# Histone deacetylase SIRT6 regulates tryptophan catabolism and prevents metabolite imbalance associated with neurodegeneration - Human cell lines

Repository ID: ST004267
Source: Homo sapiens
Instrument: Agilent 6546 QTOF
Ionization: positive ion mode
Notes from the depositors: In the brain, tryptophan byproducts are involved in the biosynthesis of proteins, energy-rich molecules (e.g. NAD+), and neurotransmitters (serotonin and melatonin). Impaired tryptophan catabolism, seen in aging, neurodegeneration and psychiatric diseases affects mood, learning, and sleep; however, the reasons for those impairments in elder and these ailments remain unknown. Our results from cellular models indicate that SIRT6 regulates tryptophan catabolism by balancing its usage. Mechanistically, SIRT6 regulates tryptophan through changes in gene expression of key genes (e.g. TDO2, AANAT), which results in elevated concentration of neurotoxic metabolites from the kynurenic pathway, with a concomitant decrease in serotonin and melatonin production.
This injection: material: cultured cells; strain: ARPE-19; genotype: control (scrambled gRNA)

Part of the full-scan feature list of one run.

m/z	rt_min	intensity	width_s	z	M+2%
236.998	2.33	2.6e4	15	-	-
881.030	2.33	2.6e4	11	-	-
174.013	2.33	2.2e4	9	-	-
450.019	2.33	2.1e4	15	-	-
255.095	2.33	1.9e4	8	-	-
217.068	2.33	1.8e4	15	-	-
90.055	2.35	8.0e4	6	-	-
170.021	2.35	7.4e4	6	-	-
237.088	2.35	5.7e4	5	-	-
275.074	2.35	5.4e4	5	-	-
420.106	2.35	4.7e4	4	-	-
373.022	2.35	4.2e4	11	-	-
253.093	2.35	3.8e4	5	-	-
291.048	2.35	3.7e4	5	-	-
114.055	2.35	3.6e4	6	-	-
513.989	2.35	2.8e4	13	-	-
323.180	2.35	2.8e4	5	-	-
431.995	2.35	2.1e4	15	-	-
376.060	2.37	1.3e5	8	1	-
354.078	2.37	9.4e4	6	-	-
485.172	2.37	9.3e4	6	-	-
176.029	2.37	7.7e4	6	-	-
341.095	2.37	7.4e4	6	-	-
319.113	2.37	6.9e4	5	-	-
277.061	2.37	6.8e4	14	-	-
450.207	2.37	6.5e4	5	-	-
205.068	2.37	6.4e4	40	-	-
169.058	2.37	5.4e4	33	-	-
184.133	2.37	4.0e4	6	-	-
283.126	2.37	3.1e4	8	-	-
185.032	2.37	3.0e4	10	-	-
254.149	2.37	2.0e4	13	-	-
329.142	2.40	1.6e5	6	-	-
639.096	2.40	1.6e5	8	1	-
234.024	2.40	1.0e5	9	-	-
790.103	2.40	1.0e5	9	1	-
768.120	2.40	9.2e4	6	1	-
175.119	2.40	6.9e4	75	-	-
257.116	2.40	6.9e4	10	-	-
812.084	2.40	6.8e4	9	1	-
305.170	2.40	6.8e4	5	-	-
219.026	2.40	5.6e4	14	-	-
192.039	2.40	4.9e4	8	-	-
114.066	2.40	4.0e4	90	-	-
87.093	2.40	3.9e4	8	-	-
387.100	2.40	3.8e4	6	-	-
334.147	2.40	3.7e4	6	-	-
236.021	2.40	3.5e4	8	-	-
142.938	2.40	3.3e4	16	-	-
312.164	2.40	3.1e4	9	-	-
132.323	2.40	3.0e4	9	-	-
249.998	2.40	3.0e4	8	-	-
527.955	2.40	3.0e4	38	-	-
823.101	2.40	3.0e4	6	-	-
834.066	2.40	2.9e4	9	-	-
132.353	2.40	2.8e4	9	-	-
87.106	2.40	2.7e4	9	-	-
291.983	2.40	2.7e4	8	-	-
685.179	2.40	2.7e4	5	-	-
615.086	2.40	2.6e4	6	-	-
203.223	2.40	2.5e4	13	-	-
146.165	2.40	2.4e4	15	-	-
712.134	2.40	2.1e4	9	-	-
196.057	2.40	2.1e4	6	-	-
172.055	2.40	2.1e4	6	-	-
345.116	2.40	2.0e4	5	-	-
905.016	2.40	1.9e4	8	-	-
293.979	2.40	1.8e4	8	-	-
221.041	2.40	1.8e4	11	-	-
505.973	2.42	4.2e4	43	-	-
311.126	2.42	4.2e4	5	-	-
198.019	2.42	4.2e4	8	-	-
333.108	2.42	3.4e4	6	-	-
283.069	2.42	3.4e4	44	-	-
132.338	2.42	2.5e4	14	-	-
156.042	2.42	2.2e4	10	-	-
256.096	2.42	2.1e4	8	-	-
692.008	2.42	2.0e4	9	1	-
713.989	2.42	1.8e4	8	-	-
334.196	2.44	1.3e5	6	-	-
203.102	2.44	1.1e5	5	-	-
316.074	2.44	8.3e4	5	-	-
225.084	2.44	7.9e4	5	-	-
241.058	2.44	2.3e4	5	-	-
211.053	2.44	2.1e4	6	-	-
691.973	2.44	1.9e4	5	-	-
261.087	2.46	1.3e5	65	-	-
101.023	2.46	1.2e5	6	-	-
162.997	2.46	1.2e5	6	-	-
189.123	2.46	1.1e5	8	1	-
108.042	2.46	5.8e4	5	-	-
141.016	2.46	5.3e4	6	-	-
170.042	2.46	4.2e4	54	-	-
151.096	2.46	4.0e4	5	-	-
171.062	2.46	3.9e4	14	-	-
184.980	2.46	2.5e4	6	-	-
357.213	2.46	2.5e4	6	-	-
220.956	2.46	2.3e4	5	-	-
178.971	2.46	2.2e4	5	-	-
192.024	2.46	2.0e4	45	-	-
